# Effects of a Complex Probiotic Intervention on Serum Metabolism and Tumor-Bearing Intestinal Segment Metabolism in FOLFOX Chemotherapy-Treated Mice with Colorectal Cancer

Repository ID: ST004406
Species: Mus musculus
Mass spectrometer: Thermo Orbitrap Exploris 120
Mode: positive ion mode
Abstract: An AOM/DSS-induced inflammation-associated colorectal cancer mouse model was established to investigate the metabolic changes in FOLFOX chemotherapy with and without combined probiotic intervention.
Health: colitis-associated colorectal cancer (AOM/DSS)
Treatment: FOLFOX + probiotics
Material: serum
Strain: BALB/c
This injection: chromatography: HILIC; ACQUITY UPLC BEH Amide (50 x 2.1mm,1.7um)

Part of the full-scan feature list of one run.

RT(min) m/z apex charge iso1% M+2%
0.31 87.736 1.9e6 - - -
0.31 826.670 1.9e6 - - -
0.31 700.573 1.6e6 - - -
0.31 749.530 1.6e6 - - -
0.31 768.552 1.3e6 1 62 -
0.31 798.637 1.2e6 - - -
0.32 800.656 2.6e6 1 40 -
0.32 802.668 2.3e6 1 48 -
0.32 828.683 1.8e6 - - -
0.32 774.636 1.7e6 1 48 -
0.32 852.684 1.0e6 - - -
0.32 854.699 7.2e5 - - -
0.32 89.514 4.8e5 - - -
0.33 757.624 3.3e6 - - -
0.33 725.560 3.1e6 1 40 -
0.33 251.185 2.7e6 - - -
0.33 78.287 2.6e6 - - -
0.33 804.594 2.4e6 - - -
0.33 803.603 2.3e6 - - -
0.33 741.531 2.3e6 1 51 -
0.33 833.652 2.2e6 - - -
0.33 783.642 2.0e6 - - -
0.33 799.671 2.0e6 - - -
0.33 728.557 1.7e6 - - -
0.33 717.591 1.7e6 - - -
0.33 727.575 1.6e6 - - -
0.33 89.738 1.5e6 - - -
0.33 829.618 1.3e6 1 61 -
0.33 755.612 1.2e6 - - -
0.33 90.410 1.2e6 - - -
0.33 273.167 8.6e5 - - -
0.33 830.697 8.1e5 - - -
0.33 836.668 7.9e5 - - -
0.33 81.290 6.9e5 - - -
0.33 140.002 6.5e5 - - -
0.33 90.186 6.1e5 - - -
0.33 90.521 5.6e5 - - -
0.33 652.411 5.4e5 - - -
0.33 583.279 5.3e5 - - -
0.33 140.118 4.7e5 - - -
0.33 186.149 4.4e5 - - -
0.33 317.193 4.3e5 - - -
0.33 745.627 3.5e5 - - -
0.33 77.951 3.4e5 - - -
0.34 259.151 1.8e6 - - -
0.34 608.385 8.7e5 - - -
0.34 675.543 5.3e5 - - -
0.34 275.125 3.9e5 - - -
0.34 565.363 3.5e5 - - -
0.36 295.211 1.6e6 - - -
0.36 629.196 3.7e5 - - -
0.36 101.071 2.5e5 - - -
0.36 778.232 2.2e5 - - -
0.36 235.108 1.9e5 - - -
0.37 172.133 2.4e6 - - -
0.37 193.143 9.7e5 - - -
0.37 347.222 6.8e5 - - -
0.37 430.377 4.0e5 - - -
0.37 117.091 3.0e5 - - -
0.37 851.251 2.5e5 - - -
0.38 316.145 1.2e6 - - -
0.38 314.129 7.5e5 - - -
0.38 628.500 3.4e5 - - -
0.38 369.352 2.5e5 - - -
0.38 496.421 2.5e5 - - -
0.39 245.136 2.6e6 1 10 -
0.39 174.079 2.6e6 - - -
0.39 179.128 2.6e6 - - -
0.39 88.076 1.8e6 - - -
0.39 137.071 1.5e6 - - -
0.39 298.222 1.3e6 - - -
0.39 103.075 1.1e6 - - -
0.39 345.243 1.1e6 - - -
0.39 381.311 1.1e6 - - -
0.39 347.258 9.8e5 - - -
0.39 466.353 7.8e5 - - -
0.39 261.110 7.2e5 - - -
0.39 148.039 7.0e5 - - -
0.39 268.212 6.1e5 - - -
0.39 199.108 5.9e5 - - -
0.39 313.145 5.6e5 - - -
0.39 147.102 4.6e5 - - -
0.39 570.458 4.3e5 - - -
0.39 614.484 4.0e5 - - -
0.39 526.431 3.7e5 - - -
0.39 540.447 3.5e5 - - -
0.39 658.511 3.4e5 - - -
0.39 205.143 3.2e5 - - -
0.39 584.474 3.2e5 - - -
0.39 161.117 3.1e5 - - -
0.39 147.055 3.0e5 - - -
0.39 672.526 2.2e5 - - -
0.39 104.071 2.0e5 - - -
0.40 283.206 2.8e6 - - -
0.40 117.102 2.5e6 - - -
0.40 165.091 2.2e6 - - -
0.40 321.243 1.9e6 - - -
0.40 317.211 1.7e6 - - -
0.40 157.076 1.6e6 - - -
0.40 284.207 1.6e6 - - -
0.40 172.087 1.6e6 - - -
0.40 159.092 1.2e6 - - -
0.40 146.060 1.1e6 - - -
0.40 114.091 1.1e6 - - -
0.40 482.405 2.9e5 - - -
0.41 231.120 2.5e6 - - -
0.41 349.238 2.4e6 - - -
0.41 315.161 2.4e6 - - -
0.41 220.108 2.0e6 - - -
0.41 165.112 1.9e6 - - -
0.41 627.535 1.6e6 - - -
0.41 219.076 1.3e6 - - -
0.41 132.044 5.0e5 - - -
0.41 226.165 4.3e5 - - -
0.42 100.076 1.7e6 - - -
0.42 359.219 1.5e6 - - -
0.42 253.165 1.4e6 - - -
0.42 359.150 1.3e6 - - -
0.42 99.092 8.8e5 - - -
0.42 90.055 8.5e5 - - -
0.42 824.608 8.3e5 - - -
0.42 325.145 6.0e5 - - -
0.42 329.140 5.7e5 - - -
0.42 122.081 5.5e5 - - -
0.42 87.055 3.4e5 - - -
0.42 99.055 3.1e5 - - -
0.42 685.204 2.4e5 - - -
0.43 354.264 2.3e6 - - -
0.43 858.572 2.3e6 - - -
0.43 781.636 1.4e6 - - -
0.43 382.295 9.9e5 - - -
0.43 207.076 3.7e5 - - -
0.43 84.081 3.2e5 - - -
0.43 233.092 3.1e5 - - -
0.43 676.548 2.6e5 - - -
0.43 81.068 2.4e5 - - -
0.44 78.175 3.2e6 - - -
0.44 990.703 2.4e6 - - -
0.44 689.559 2.3e6 1 37 17
0.44 745.629 1.8e6 - - -
0.44 233.079 1.7e6 - - -
0.44 799.671 1.6e6 - - -
0.44 212.149 1.4e6 - - -
0.44 133.086 9.9e5 - - -
0.44 833.655 9.2e5 - - -
0.44 717.592 9.1e5 - - -
0.44 755.612 7.9e5 - - -
0.44 89.738 6.4e5 - - -
0.44 992.711 6.4e5 - - -
0.44 145.076 5.1e5 - - -
0.44 177.112 4.3e5 - - -
0.44 130.159 3.6e5 - - -
0.44 77.952 3.4e5 - - -
0.44 103.131 2.6e5 - - -
0.46 253.143 2.5e6 - - -
0.46 89.060 2.0e6 - - -
0.46 757.624 1.7e6 - - -
0.46 78.287 1.3e6 - - -
0.46 173.078 1.2e6 - - -
0.46 170.071 1.0e6 - - -
0.46 256.175 9.8e5 - - -
0.46 168.123 9.7e5 - - -
0.46 835.665 8.4e5 - - -
0.46 581.239 7.9e5 - - -
0.46 126.074 6.4e5 - - -
0.46 118.086 5.3e5 - - -
0.46 81.290 3.8e5 - - -
0.46 149.071 3.0e5 - - -
0.47 337.105 2.8e6 - - -
0.47 165.076 2.7e6 - - -
0.47 87.512 1.9e6 - - -
0.47 135.080 1.4e6 - - -
0.47 306.264 1.2e6 - - -
0.47 305.157 8.9e5 - - -
0.47 820.585 8.7e5 - - -
0.47 226.159 3.8e5 - - -
0.47 90.186 3.6e5 - - -
0.47 337.236 3.6e5 - - -
0.47 90.297 1.9e5 - - -
0.48 729.592 3.3e6 1 43 -
0.48 702.565 1.6e6 - - -
0.48 725.560 1.4e6 1 44 -
0.48 398.290 1.4e6 - - -
0.48 90.410 8.5e5 - - -
0.48 451.165 7.0e5 - - -
0.48 335.222 6.6e5 - - -
0.48 675.544 6.1e5 - - -
0.48 370.259 6.0e5 - - -
0.48 279.232 4.4e5 - - -
0.48 610.184 4.2e5 - - -
0.48 90.521 3.7e5 - - -
0.48 822.596 3.5e5 - - -
0.48 743.540 2.3e5 - - -
0.49 494.405 2.0e6 - - -
0.49 185.128 1.4e6 - - -
0.49 365.157 9.4e5 - - -
0.49 786.526 8.0e5 1 44 -
0.49 758.533 7.7e5 1 37 -
0.49 786.506 6.8e5 1 49 -
0.49 372.259 6.3e5 - - -
0.49 349.183 6.2e5 - - -
0.49 760.513 4.2e5 - - -
0.49 760.494 4.1e5 - - -
0.49 245.059 4.0e5 - - -
0.49 482.124 2.9e5 - - -
0.50 371.228 2.7e6 - - -
0.50 90.067 2.3e6 - - -
0.50 718.583 1.9e6 - - -
0.50 89.619 1.8e6 - - -
0.50 108.056 1.3e6 - - -
0.50 409.184 1.2e6 - - -
0.50 125.071 8.1e5 - - -
0.50 140.002 7.7e5 - - -
0.50 393.210 6.4e5 - - -
0.50 416.285 6.4e5 - - -
0.50 130.086 5.8e5 - - -
0.50 684.203 3.6e5 - - -
0.50 135.044 2.3e5 - - -
0.51 716.567 2.2e6 - - -
0.51 111.055 1.5e6 - - -
0.51 538.432 1.1e6 - - -
0.51 415.254 8.5e5 - - -
0.51 244.263 8.2e5 - - -
0.51 116.071 5.1e5 - - -
0.51 177.066 5.0e5 - - -
0.51 181.028 4.3e5 - - -
0.51 460.311 4.1e5 - - -
0.51 140.118 3.8e5 - - -
0.51 158.012 2.7e5 - - -
0.52 87.512 3.0e6 - - -
0.52 894.693 2.0e6 - - -
0.52 918.694 1.5e6 - - -
0.52 870.636 1.5e6 - - -
0.52 86.060 1.4e6 - - -
0.52 840.588 1.3e6 - - -
0.52 453.210 1.3e6 - - -
0.53 89.730 3.0e6 - - -
0.53 94.295 2.3e6 - - -
0.53 88.290 2.2e6 - - -
0.53 153.066 1.4e6 - - -
0.53 88.401 1.0e6 - - -
0.54 866.661 2.9e6 - - -
0.54 85.175 2.5e6 - - -
0.54 87.063 2.3e6 - - -
0.54 870.539 2.0e6 - - -
0.54 802.574 2.0e6 - - -
0.54 497.236 1.9e6 - - -
0.54 87.842 1.8e6 - - -
0.55 811.524 2.1e6 - - -
0.55 91.177 1.9e6 - - -
0.55 86.285 1.4e6 - - -
0.55 202.653 1.1e6 - - -
0.55 91.288 9.6e5 - - -
0.57 564.359 2.9e6 - - -
0.57 842.663 2.6e6 - - -
0.57 90.403 2.6e6 - - -
0.57 201.645 1.3e6 - - -
0.57 83.618 8.7e5 - - -
0.58 783.478 3.2e6 - - -
0.58 794.567 2.7e6 1 36 -
0.58 608.387 1.5e6 - - -
0.58 793.554 1.1e6 - - -
0.58 87.847 1.1e6 - - -
0.59 822.537 2.9e6 - - -
0.59 787.727 1.9e6 - - -
0.59 196.652 1.3e6 - - -
0.59 86.067 7.2e5 - - -
0.60 718.573 3.0e6 1 63 -
0.60 85.843 2.6e6 - - -
0.60 85.955 1.3e6 - - -
0.60 302.305 9.8e5 - - -
0.60 190.143 7.3e5 - - -
0.61 769.552 2.5e6 - - -
0.61 87.398 1.9e6 - - -
0.61 189.645 1.8e6 - - -
0.61 86.728 1.6e6 - - -
0.61 84.062 1.5e6 - - -
0.61 190.148 1.2e6 - - -
0.61 190.019 1.0e6 - - -
0.61 193.098 9.7e5 - - -
0.61 82.957 9.5e5 - - -
0.61 88.503 7.5e5 - - -
0.61 84.844 7.3e5 - - -
0.61 189.894 7.1e5 - - -
0.62 768.551 3.1e6 - - -
0.62 700.526 2.9e6 1 40 -
0.62 730.537 2.8e6 1 50 -
0.62 764.524 2.5e6 1 37 -
0.62 740.517 2.3e6 - - -
0.62 742.535 2.0e6 1 53 -
0.62 766.536 1.9e6 - - -
0.62 771.065 1.9e6 - - -
0.62 822.551 1.2e6 - - -
0.62 81.842 9.6e5 - - -
0.62 765.614 8.0e5 - - -
0.62 81.395 7.3e5 - - -
0.63 720.553 2.6e6 1 48 -
0.63 652.408 1.1e6 - - -
0.64 778.049 8.6e5 - - -
0.64 168.065 6.6e5 - - -
0.64 696.439 5.9e5 - - -
0.64 453.210 3.2e5 - - -
0.65 718.538 3.2e6 1 34 -
0.65 716.523 3.2e6 1 46 -
0.65 732.591 2.6e6 1 41 -
0.65 398.762 1.1e6 - - -
0.65 428.778 7.8e5 2 68 -
0.65 99.092 6.7e5 - - -
0.65 828.682 6.2e5 1 42 -
0.65 850.593 5.1e5 - - -
0.65 344.228 4.9e5 - - -
0.65 839.636 4.6e5 - - -
0.65 1163.358 4.5e5 - - -
0.65 286.311 2.3e5 - - -
0.66 86.060 2.8e6 - - -
0.66 309.109 2.4e6 - - -
0.66 529.530 2.0e6 1 31 -
0.66 573.556 1.4e6 1 40 -
0.66 822.603 1.3e6 - - -
0.66 266.186 1.2e6 - - -
0.66 826.598 1.0e6 - - -
0.66 100.029 5.8e5 - - -
0.66 97.076 3.5e5 - - -
0.66 503.315 2.8e5 - - -
0.66 442.794 2.3e5 - - -
0.68 111.055 2.5e6 - - -
0.68 150.058 2.3e6 1 13 -
0.68 802.592 2.2e6 1 44 36
0.68 836.548 1.1e6 1 42 -
0.68 617.583 8.3e5 - - -
0.68 689.558 5.0e5 - - -
0.68 279.159 4.9e5 - - -
0.68 258.279 3.8e5 - - -
0.68 848.652 2.4e5 - - -
0.68 830.701 2.3e5 - - -
0.68 421.259 2.3e5 - - -
0.68 288.253 2.2e5 - - -
0.69 274.274 1.5e6 1 21 -
0.69 866.624 1.1e6 1 59 -
0.69 838.559 7.2e5 1 48 -
0.69 320.295 5.4e5 - - -
0.69 90.091 5.2e5 - - -
0.69 864.574 4.2e5 - - -
0.69 821.533 3.6e5 - - -
0.69 661.606 3.3e5 - - -
0.69 242.284 3.3e5 - - -
0.69 870.649 3.1e5 - - -
0.69 823.544 2.6e5 - - -
0.69 784.494 2.3e5 - - -
0.69 310.222 2.2e5 - - -
0.69 331.190 2.2e5 - - -
0.69 159.008 2.1e5 - - -
0.69 873.559 1.7e5 - - -
0.70 186.222 1.0e6 - - -
0.70 842.624 7.0e5 1 54 -
0.70 902.577 6.1e5 - - -
0.70 99.055 5.3e5 - - -
0.70 279.083 5.2e5 - - -
0.70 848.558 5.2e5 1 51 36
0.70 845.530 3.8e5 - - -
0.70 72.081 3.2e5 - - -
0.70 818.599 2.6e5 - - -
0.70 205.118 2.6e5 - - -
0.70 252.126 2.3e5 - - -
0.70 252.159 2.2e5 - - -
0.70 430.377 2.1e5 - - -
0.71 86.096 1.5e6 - - -
0.71 83.060 7.1e5 - - -
0.71 167.081 5.0e5 - - -
0.71 200.237 4.4e5 - - -
0.71 157.076 4.0e5 - - -
0.71 318.300 3.6e5 - - -
0.71 163.042 3.3e5 - - -
0.71 401.262 3.1e5 - - -
0.71 84.044 3.0e5 - - -
0.71 829.558 2.9e5 - - -
0.71 244.263 2.9e5 - - -
0.71 299.081 1.9e5 - - -
0.71 857.588 1.5e5 - - -
0.71 568.340 1.5e5 - - -
0.71 208.133 1.4e5 - - -
0.71 668.563 1.4e5 - - -
0.72 218.092 2.4e6 1 13 -
0.72 169.076 1.7e6 1 13 -
0.72 175.086 1.1e6 1 12 -
0.72 300.290 8.3e5 1 23 -
0.72 158.060 7.9e5 - - -
0.72 172.087 5.9e5 - - -
0.72 191.081 4.3e5 - - -
0.72 712.454 3.6e5 1 33 -
0.72 113.071 3.4e5 - - -
0.72 242.113 3.2e5 - - -
0.72 191.023 3.0e5 - - -
0.72 329.113 2.8e5 - - -
0.72 511.303 2.6e5 - - -
0.72 199.180 2.4e5 - - -
0.72 465.286 2.4e5 - - -
0.72 219.076 2.2e5 - - -
0.72 148.060 2.0e5 - - -
0.72 98.071 1.8e5 - - -
